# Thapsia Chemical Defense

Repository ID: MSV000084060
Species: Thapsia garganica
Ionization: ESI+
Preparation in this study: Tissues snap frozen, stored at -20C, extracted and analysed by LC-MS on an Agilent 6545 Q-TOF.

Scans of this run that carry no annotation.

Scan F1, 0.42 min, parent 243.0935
[58.0664:20],[58.0874:2],[60.0556:3],[67.0134:24],[69.0570:20],[69.0959:2],[70.0645:100],[70.0971:3],[82.0122:13],[82.0497:12],[84.0645:21],[94.0238:52],[94.0499:25],[95.0511:21],[95.0994:2],[96.0436:1],[107.0457:18],[108.0303:18],[134.0554:18],[137.0551:47],[137.1070:2],[150.0501:8]

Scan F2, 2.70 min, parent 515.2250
[83.0099:17],[111.0043:6],[111.0412:47],[157.1005:9],[179.0829:42],[179.1486:2],[180.0855:1],[239.1040:7],[249.0884:66],[249.1665:2],[267.0990:15],[267.1347:11],[267.1801:1],[268.1030:1],[327.1569:100],[327.2470:3],[328.1581:4],[337.1422:1],[355.1510:18],[356.1538:1],[415.1730:4],[515.2231:6]

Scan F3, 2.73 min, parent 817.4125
[323.1617:100],[324.1646:3],[327.1563:2],[517.2402:11],[817.4125:33]

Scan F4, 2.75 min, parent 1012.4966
[83.0101:7],[111.0413:21],[112.0448:2],[157.1001:2],[179.0825:16],[180.0859:4],[239.1052:3],[249.0888:20],[250.0914:7],[267.0991:9],[267.1348:8],[268.1016:4],[268.1373:4],[327.1564:100],[328.1600:41],[355.1514:21],[356.1545:11],[415.1729:8],[416.1764:5],[517.2408:80],[518.2443:77],[519.2451:2]

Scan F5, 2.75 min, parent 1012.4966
[83.0098:34],[111.0051:11],[111.0408:100],[112.0447:9],[157.1007:28],[158.1042:8],[179.0826:54],[179.1486:2],[180.0858:21],[239.1034:7],[240.1070:2],[249.0881:81],[250.0915:27],[267.0983:14],[267.1349:10],[268.1025:6],[268.1367:2],[327.1565:36],[328.1597:22],[355.1511:6],[356.1558:5],[415.1718:3]

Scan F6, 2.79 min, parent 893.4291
[83.0099:4],[111.0413:7],[157.1006:5],[179.0831:7],[186.2206:2],[203.0311:3],[249.0885:9],[262.0447:74],[263.0520:13],[327.1565:4],[399.1780:100],[400.1815:3]

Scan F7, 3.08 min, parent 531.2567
[55.0523:4],[83.0099:33],[83.0491:5],[111.0036:11],[111.0393:4],[125.0570:94],[129.0685:5],[142.0806:2],[157.1000:43],[158.1057:2],[179.0825:30],[189.1257:4],[199.0959:4],[249.0876:100],[249.1646:3],[250.0923:3],[267.1004:8],[327.1546:3],[341.1739:13],[342.1767:3],[369.1660:13],[429.1924:2]

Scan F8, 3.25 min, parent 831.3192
[83.0479:1],[140.0102:1],[237.0759:1],[367.1528:5],[381.1659:9],[385.1625:25],[386.1665:1],[399.1776:14],[429.1516:100],[429.2544:2],[430.1566:3],[443.1671:44],[444.1696:2],[529.2037:7],[787.3295:6],[831.3195:57]

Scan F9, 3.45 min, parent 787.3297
[341.1718:15],[381.1668:11],[385.1624:100],[385.2578:3],[386.1652:4],[399.1775:19],[443.1675:35],[444.1678:1],[743.3409:3],[787.3304:75]

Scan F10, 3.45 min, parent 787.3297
[295.1671:3],[297.1812:6],[321.1438:2],[339.1574:4],[341.1723:100],[341.2609:3],[342.1761:4],[355.1852:2],[381.1664:17],[385.1621:47],[385.2550:1],[386.1638:2],[399.1777:95],[399.2770:2],[400.1811:4],[443.1661:12]

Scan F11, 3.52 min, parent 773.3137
[169.1013:1],[195.0805:1],[297.1798:3],[299.1626:1],[341.1728:68],[342.1751:3],[367.1493:5],[385.1624:100],[386.1610:3],[429.1521:10]

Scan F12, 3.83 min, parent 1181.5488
[55.0533:6],[83.0488:9],[84.0513:2],[187.1334:3],[209.1143:67],[209.1896:2],[255.1218:7],[291.1226:23],[292.1266:2],[309.1461:3],[355.1467:3],[401.1534:2],[445.1295:1],[445.1817:26],[499.2296:7],[545.2353:100],[545.3204:3],[545.3897:1],[546.2344:6],[599.2798:4],[659.3030:33],[660.3039:5]

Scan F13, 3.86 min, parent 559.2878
[73.0464:7],[75.0440:3],[83.0100:6],[85.0288:2],[111.0048:5],[111.0408:18],[129.0685:6],[141.0698:2],[142.0775:17],[157.1011:100],[157.1633:3],[158.1023:2],[171.0968:3],[178.9331:3],[207.0318:3],[208.0314:7],[209.0311:3],[249.0873:7],[281.0510:3],[282.0514:4],[283.0474:6],[284.0523:3]

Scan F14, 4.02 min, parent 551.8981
[67.0541:1],[69.0691:2],[81.0696:2],[83.0849:1],[95.0856:1],[109.1010:2],[131.0008:5],[197.1193:8],[243.1429:3],[263.2364:2],[319.1941:13],[320.1973:2],[337.2734:4],[338.2750:1],[374.2579:100],[374.7607:53],[374.8529:2],[375.2616:11],[393.2314:3]

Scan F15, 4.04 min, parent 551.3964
[67.0539:1],[69.0692:1],[95.0851:1],[109.1002:1],[131.0011:5],[197.1197:8],[243.1429:4],[263.2370:3],[319.1946:13],[320.1974:1],[337.2736:3],[374.2583:100],[374.7607:36],[375.2608:3],[393.2314:3]

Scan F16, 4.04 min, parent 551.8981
[69.0695:2],[81.0698:2],[97.1011:1],[131.0011:5],[197.1200:8],[243.1441:4],[319.1941:13],[320.1983:3],[337.2738:3],[374.2584:100],[374.7597:58],[375.2615:11],[393.2318:3]

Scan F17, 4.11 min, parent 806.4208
[57.0694:2],[70.0639:2],[71.0846:2],[85.1009:2],[88.0752:14],[102.0908:2],[144.0830:1],[147.0661:1],[226.2513:1],[270.2792:100],[271.2813:2],[281.0473:1],[344.2985:4],[415.0341:2],[418.3137:1],[788.4121:1],[806.4216:56]

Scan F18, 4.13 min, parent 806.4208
[43.0540:2],[44.0483:1],[57.0694:3],[70.0644:3],[71.0846:2],[88.0753:11],[146.0624:2],[226.2501:1],[270.2790:100],[270.3391:4],[271.2825:2],[344.2954:3],[418.3128:2],[492.3373:2],[492.3575:1],[788.4079:2],[806.4225:51]

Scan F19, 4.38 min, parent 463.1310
[73.0454:4],[149.0441:30],[167.0544:5],[207.0312:9],[223.0629:100],[223.1370:4],[224.0642:4],[266.9991:3],[281.0508:68],[281.1318:2],[282.0521:2],[297.0820:73],[298.0841:3],[341.0174:5],[355.0696:36],[356.0700:3],[371.1003:41],[371.1991:1],[372.1014:1],[429.0880:7],[430.0876:1],[445.1192:5]

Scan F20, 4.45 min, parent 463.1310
[73.0465:3],[149.0447:28],[167.0548:5],[207.0316:6],[223.0636:100],[224.0632:3],[265.0194:1],[266.9991:3],[281.0513:59],[281.1329:2],[282.0516:3],[297.0826:65],[298.0825:2],[341.0181:4],[355.0701:35],[355.1624:1],[356.0703:2],[371.1013:28],[372.1033:2],[429.0884:7],[445.1201:4]

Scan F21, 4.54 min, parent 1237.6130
[237.1414:1],[238.1529:1],[291.1220:1],[572.3628:1],[573.2654:100],[573.4332:1],[573.7373:1],[574.2703:3],[620.2842:1],[629.4756:1],[687.3343:31],[687.5385:1],[688.3464:2],[1237.6080:28]

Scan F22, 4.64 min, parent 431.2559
[79.0548:6],[81.0700:4],[83.0870:3],[96.8923:2],[97.0997:2],[105.0669:2],[109.0998:2],[113.0000:34],[121.1039:3],[123.1146:5],[135.1127:3],[165.0704:3],[169.0255:100],[169.0760:4],[175.1467:4],[192.1408:5],[209.0784:3],[217.1946:2],[263.2352:11],[273.1432:6],[279.2343:5],[326.9629:2]

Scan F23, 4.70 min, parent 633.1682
[59.0599:7],[73.0462:20],[74.0461:9],[189.0874:6],[198.9679:6],[207.0320:16],[208.0298:7],[209.0297:11],[223.0639:11],[242.2807:4],[267.0209:5],[268.9949:7],[281.0513:10],[282.0511:23],[283.0492:14],[284.0504:8],[298.3100:17],[342.0141:4],[356.0657:5],[357.0717:5],[358.0721:9],[633.1678:100]

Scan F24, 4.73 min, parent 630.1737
[223.0631:68],[223.1371:2],[224.0643:3],[225.0424:17],[281.0508:40],[297.0819:53],[297.1684:2],[298.0833:3],[299.0610:13],[355.0698:93],[355.1628:3],[356.0705:5],[371.1009:100],[371.1952:3],[372.1024:8],[373.0801:13],[429.0881:38],[430.0886:2],[445.1191:9],[447.0977:28],[595.1343:15],[613.1460:2]

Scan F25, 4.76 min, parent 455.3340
[45.0322:45],[45.0623:2],[80.0571:100],[105.0717:16],[106.0716:63],[107.0865:91],[107.1398:3],[118.9166:43],[118.9391:4],[120.9662:53],[121.0055:3],[165.0921:39],[257.2107:27],[257.2382:2]

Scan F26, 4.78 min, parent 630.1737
[223.0627:52],[224.0659:3],[225.0409:9],[281.0507:41],[297.0819:49],[299.0606:12],[355.0692:100],[355.1626:3],[356.0683:4],[357.0496:3],[371.1005:86],[372.0981:5],[373.0796:10],[429.0861:34],[430.0889:5],[445.1194:21],[447.0242:3],[447.0986:25],[562.4050:2],[595.1357:18],[612.4576:3],[630.1750:6]

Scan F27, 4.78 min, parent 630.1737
[73.0464:3],[147.0656:2],[207.0333:4],[223.0626:34],[224.0650:4],[225.0416:5],[266.9980:5],[281.0510:31],[282.0522:6],[297.0803:19],[299.0600:3],[313.2679:2],[341.0174:6],[355.0693:100],[355.1659:2],[356.0688:7],[371.1009:32],[372.0974:1],[415.0360:2],[429.0887:28],[445.1152:4],[563.0703:1]

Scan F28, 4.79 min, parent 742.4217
[55.0517:3],[143.0836:3],[175.1157:7],[182.1947:4],[211.1467:8],[237.0838:3],[251.2023:5],[270.2778:3],[283.2224:4],[323.1617:10],[324.1608:6],[342.1753:6],[342.6966:7],[384.0680:3],[385.1617:100],[386.1648:86],[387.1668:8],[397.2555:33],[398.2586:31],[412.2101:4],[464.2241:7],[742.4236:19]

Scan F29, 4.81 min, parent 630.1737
[73.0461:4],[223.0630:43],[225.0429:17],[266.9982:2],[281.0510:20],[297.0818:38],[298.0821:3],[299.0603:10],[355.0697:100],[355.1629:2],[356.0680:6],[371.1009:83],[371.1722:2],[372.1015:4],[373.0802:9],[391.0897:2],[429.0887:24],[445.1180:10],[447.0991:5],[595.1353:19],[596.1344:2],[630.1714:7]

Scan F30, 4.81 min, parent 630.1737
[73.0464:5],[149.0434:2],[207.0308:2],[213.0919:1],[223.0628:30],[224.0645:2],[225.0410:5],[266.9978:5],[281.0508:27],[282.0487:2],[297.0810:14],[341.0176:6],[355.0695:100],[355.1404:3],[356.0706:7],[371.1004:20],[429.0887:28],[430.0880:1],[445.1181:5]

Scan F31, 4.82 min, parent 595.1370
[147.0750:12],[223.0627:21],[266.9981:3],[281.0509:74],[297.0823:91],[298.0798:9],[299.0599:8],[312.0793:3],[341.0183:4],[355.0699:100],[356.0766:5],[356.0932:3],[371.1000:42],[373.0818:7],[395.1853:3],[447.2134:3],[474.9984:4],[478.2423:3],[549.3140:4],[554.2243:4],[554.2568:13],[595.1382:5]

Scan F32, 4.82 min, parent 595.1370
[73.0450:5],[95.0839:4],[147.0729:2],[154.1297:3],[207.0314:16],[223.0642:49],[223.1150:2],[224.0665:4],[265.0171:2],[266.9987:9],[281.0509:90],[283.0244:6],[297.0812:10],[297.8682:3],[355.0698:100],[355.1658:4],[356.0668:4],[371.0998:6],[400.9833:4],[409.2015:3],[474.9982:3],[554.2574:22]

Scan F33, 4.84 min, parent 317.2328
[57.0687:53],[68.0553:5],[72.0778:6],[86.0676:4],[91.0526:3],[92.9816:20],[98.0678:4],[105.0698:5],[106.9965:8],[109.0996:3],[110.1024:6],[120.0885:4],[122.1036:7],[136.1183:9],[140.1124:7],[148.9865:4],[149.0439:100],[150.1340:5],[205.1054:9],[205.1935:8],[285.1097:4],[299.3093:4]

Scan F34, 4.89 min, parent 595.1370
[102.0882:5],[130.0488:5],[207.0317:3],[223.0617:24],[281.0510:77],[281.1226:3],[282.0540:7],[297.0814:100],[297.1664:3],[298.0813:11],[299.0698:4],[300.8350:2],[355.0685:69],[355.6759:2],[371.1009:18],[373.0782:4],[400.9843:2],[415.0345:3],[439.2076:4],[489.0529:3],[505.0862:4],[554.2576:8]

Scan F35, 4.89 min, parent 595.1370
[207.0321:3],[223.0635:18],[224.0602:5],[248.9873:1],[265.0183:2],[281.0512:100],[281.1338:3],[282.0510:3],[282.0715:2],[283.0222:1],[297.0818:14],[298.0856:2],[298.2819:1],[341.0128:2],[343.2173:2],[353.0671:1],[355.0688:43],[400.9853:3],[450.2344:3],[553.2521:2],[554.2540:4],[555.2574:2]

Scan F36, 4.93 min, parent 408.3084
[81.0177:43],[95.0326:4],[121.0624:5],[122.0566:5],[136.0722:8],[150.0871:8],[178.1178:6],[186.2201:22],[187.2248:19],[192.1341:7],[193.1383:4],[195.1223:20],[206.1493:12],[221.1750:81],[222.1785:5],[250.1764:100],[251.1796:6],[266.1719:51],[362.3011:22],[367.1506:9],[406.2909:29],[408.3058:8]

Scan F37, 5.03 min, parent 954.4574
[57.0694:2],[70.0656:2],[73.0495:1],[75.0244:1],[88.0748:4],[130.0507:1],[175.1657:2],[207.0318:2],[219.1704:1],[268.1922:1],[270.2791:62],[270.3290:3],[271.2847:2],[282.0512:2],[341.0174:1],[344.3165:1],[418.3174:1],[429.0846:1],[874.6041:1],[936.4478:2],[949.6802:1],[954.4553:100]

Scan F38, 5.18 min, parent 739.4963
[55.0538:1],[93.0696:1],[97.0636:1],[111.1145:1],[139.1111:1],[149.1282:1],[167.1402:1],[223.2044:2],[251.1988:1],[323.2179:11],[379.2437:8],[380.2476:1],[381.2974:4],[383.1465:2],[383.2398:42],[383.3174:1],[384.2439:2],[417.2828:1],[439.2657:17],[440.2653:2],[665.4579:1],[739.4960:100]

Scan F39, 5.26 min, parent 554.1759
[73.0469:9],[147.0658:1],[207.0325:5],[223.0639:42],[224.0645:2],[266.9995:11],[281.0517:19],[282.0515:1],[297.0829:7],[341.0184:3],[355.0704:100],[356.0718:6],[371.1016:44],[372.1020:2],[415.0375:1],[429.0888:2]

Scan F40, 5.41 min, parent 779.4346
[81.0308:2],[103.0937:3],[221.1395:3],[223.0629:3],[242.2843:3],[281.0527:4],[297.0783:2],[341.0132:4],[355.0699:4],[357.0540:2],[371.1028:4],[381.1650:4],[400.9883:2],[429.0948:3],[431.0706:2],[443.1665:13],[477.2794:3],[637.0942:3],[711.1083:2],[735.3934:10],[736.4025:2],[779.4346:100]

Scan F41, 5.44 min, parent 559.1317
[74.0457:27],[225.0627:21],[418.0476:11],[418.0756:3],[559.1262:100]

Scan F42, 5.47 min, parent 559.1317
[96.0553:13],[208.0314:65],[208.0988:4],[416.1630:100],[559.1306:29]

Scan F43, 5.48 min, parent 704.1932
[223.0643:29],[225.0419:4],[281.0521:17],[297.0828:16],[299.0624:5],[315.0937:4],[341.0143:3],[355.0709:39],[356.0749:4],[371.1012:100],[371.1715:3],[371.2023:2],[373.0816:5],[389.1111:7],[429.0881:22],[430.0914:4],[445.1197:13],[447.0995:21],[519.1380:2],[521.1155:6],[669.1561:13],[704.1921:15]

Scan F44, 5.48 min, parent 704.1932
[45.0157:3],[73.0466:48],[73.0793:2],[88.0481:2],[147.0652:14],[207.0321:29],[207.0922:2],[223.0640:41],[224.0652:5],[244.0396:3],[266.9988:45],[281.0517:100],[281.1368:2],[282.0507:6],[324.9844:3],[339.0384:2],[341.0190:42],[342.0160:2],[355.0700:55],[356.0714:3],[371.0975:2],[429.0880:13]

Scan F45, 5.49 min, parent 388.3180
[70.0657:100],[70.0895:9],[90.9759:79],[91.0206:2],[91.0426:2],[165.0700:78],[165.1262:9],[227.0200:27]

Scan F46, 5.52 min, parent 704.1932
[167.0549:2],[207.0310:2],[223.0640:28],[224.0632:2],[281.0518:16],[297.0828:19],[299.0615:17],[355.0710:50],[371.1014:100],[371.1736:3],[372.1024:6],[373.0813:8],[389.1108:3],[429.0892:34],[445.1209:11],[447.0983:26],[448.1009:2],[463.1244:2],[503.1091:2],[521.1191:4],[669.1547:6],[704.1896:11]

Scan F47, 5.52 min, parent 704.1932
[73.0477:3],[147.0659:2],[149.0452:2],[223.0641:60],[224.0631:2],[225.0421:5],[266.9987:5],[281.0512:45],[297.0827:18],[299.0631:3],[341.0178:8],[355.0700:100],[355.1602:2],[356.0713:3],[371.1015:57],[371.2022:2],[372.1010:4],[429.0891:67],[430.0900:5],[445.1199:6],[446.1194:1],[503.1081:3]

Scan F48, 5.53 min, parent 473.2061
[59.0313:4],[73.0462:4],[101.0788:2],[121.0139:13],[136.9310:1],[149.0451:3],[164.9860:2],[179.0014:45],[179.0516:2],[180.0013:6],[191.0009:2],[193.0171:100],[193.0682:3],[193.2013:1],[194.0172:3],[207.0323:33],[223.0681:1],[253.0201:10],[265.0202:5],[266.9997:3],[267.0318:2],[281.0521:11]

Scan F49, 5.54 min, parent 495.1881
[130.0975:2],[283.1783:2],[337.2754:1],[409.2341:1],[446.1173:2],[477.2422:2],[477.2902:2],[495.1870:100]

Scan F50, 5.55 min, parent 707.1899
[73.0469:44],[74.0462:6],[149.0428:8],[207.0329:9],[210.0340:7],[223.0638:9],[224.0666:5],[225.0610:11],[227.0405:7],[267.0019:6],[267.9925:7],[281.0488:18],[283.0494:15],[284.0504:14],[323.1660:5],[342.0201:6],[344.0170:9],[355.0706:8],[356.0687:14],[357.0667:7],[358.0677:13],[707.1867:100]

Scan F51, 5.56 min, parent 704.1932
[147.0736:2],[149.0433:3],[149.0616:2],[223.0632:37],[225.0413:6],[266.9983:2],[281.0513:25],[282.0521:2],[297.0815:12],[299.0612:3],[341.0157:6],[355.0704:100],[355.1412:4],[355.3679:2],[356.0705:4],[371.1013:54],[372.1023:4],[407.2163:2],[429.0891:53],[430.0876:6],[445.1207:14],[670.9481:2]

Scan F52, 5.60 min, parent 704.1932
[73.0469:2],[88.0754:1],[223.0637:36],[267.0005:4],[281.0509:20],[297.0813:14],[299.0604:3],[341.0179:5],[345.1675:3],[355.0702:100],[355.1649:2],[356.0710:5],[357.0507:2],[371.1018:54],[372.1038:2],[415.0385:2],[429.0880:42],[430.0899:3],[431.0668:2],[445.1181:5],[489.0530:2],[503.1046:3]

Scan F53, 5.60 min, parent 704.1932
[45.0154:6],[73.0467:70],[73.0794:3],[147.0647:6],[149.0450:3],[207.0318:32],[208.0316:2],[223.0635:38],[266.9991:57],[268.0018:4],[281.0511:70],[282.0529:3],[326.9648:6],[339.0362:2],[341.0184:48],[342.0176:4],[355.0699:100],[355.1626:2],[356.0720:6],[415.0349:4],[429.0877:9],[430.0882:2]

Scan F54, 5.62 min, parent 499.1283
[81.0314:99],[81.0706:68],[81.1108:4],[86.0938:24],[207.0317:79],[207.0478:39],[207.0980:4],[238.0818:100],[238.1577:5],[240.0829:43],[316.0207:42],[316.0557:3],[316.0799:2],[344.2185:3],[404.3207:15]

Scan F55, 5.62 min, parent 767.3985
[69.0338:1],[81.0692:3],[128.0621:1],[186.2256:3],[187.2258:1],[269.2128:1],[359.2649:3],[381.1697:1],[399.1768:21],[400.1779:2],[443.1687:1],[471.4547:1],[642.0674:2],[709.1413:2],[723.2222:2],[723.4064:100],[723.5427:2],[723.6424:1],[724.3212:2],[724.4106:8],[725.7057:1],[767.3981:20]

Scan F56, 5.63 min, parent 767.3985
[83.0846:2],[123.1158:2],[186.2222:2],[223.0646:3],[245.0771:4],[257.1541:3],[269.2101:3],[271.1695:3],[281.0512:2],[325.2383:10],[339.1590:16],[353.1677:3],[355.1876:4],[399.1779:100],[399.2537:3],[399.4102:4],[428.1510:2],[435.1807:3],[569.3435:3],[663.3856:5],[723.4065:29],[724.3987:2]

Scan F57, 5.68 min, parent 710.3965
[82.0731:1],[323.1607:1],[385.1643:2],[705.4680:1],[710.3961:100]

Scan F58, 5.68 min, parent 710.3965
[97.1017:1],[210.0847:1],[323.1605:1],[366.2000:1],[366.2356:1],[385.1621:4],[386.1655:7],[387.1767:1],[666.4299:1],[667.4205:1],[706.5134:1],[710.3961:100]

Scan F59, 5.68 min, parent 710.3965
[81.0695:4],[96.0900:4],[135.1176:4],[269.2111:5],[300.1673:3],[307.2237:4],[323.1604:20],[324.1655:7],[325.2403:10],[326.2418:6],[339.1574:3],[342.1753:7],[365.2305:38],[366.2352:27],[385.1631:100],[385.2587:2],[386.1653:98],[386.2656:2],[387.1705:4],[456.3444:2],[666.4044:5],[710.3952:48]

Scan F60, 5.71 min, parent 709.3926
[186.2209:1],[365.2305:1],[709.3924:100]

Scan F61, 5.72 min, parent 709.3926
[84.0885:1],[93.0689:1],[109.1003:1],[149.1318:3],[169.1251:2],[171.1013:2],[205.1925:2],[223.2086:2],[269.2094:3],[323.1624:18],[324.1684:1],[325.2391:10],[341.1718:4],[365.2300:32],[384.9687:1],[385.1234:1],[385.1621:100],[386.1681:3],[386.1873:1],[620.1037:2],[709.3911:21]

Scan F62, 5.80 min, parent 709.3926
[209.0809:3],[385.1534:1],[435.0578:1],[597.4465:1],[597.4903:1],[635.5157:1],[703.7593:2],[704.9684:1],[709.3901:100]

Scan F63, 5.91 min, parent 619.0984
[45.0323:1],[164.9282:1],[198.9731:1],[199.1127:1],[248.8595:1],[322.2031:1],[432.0633:1],[619.0978:100]
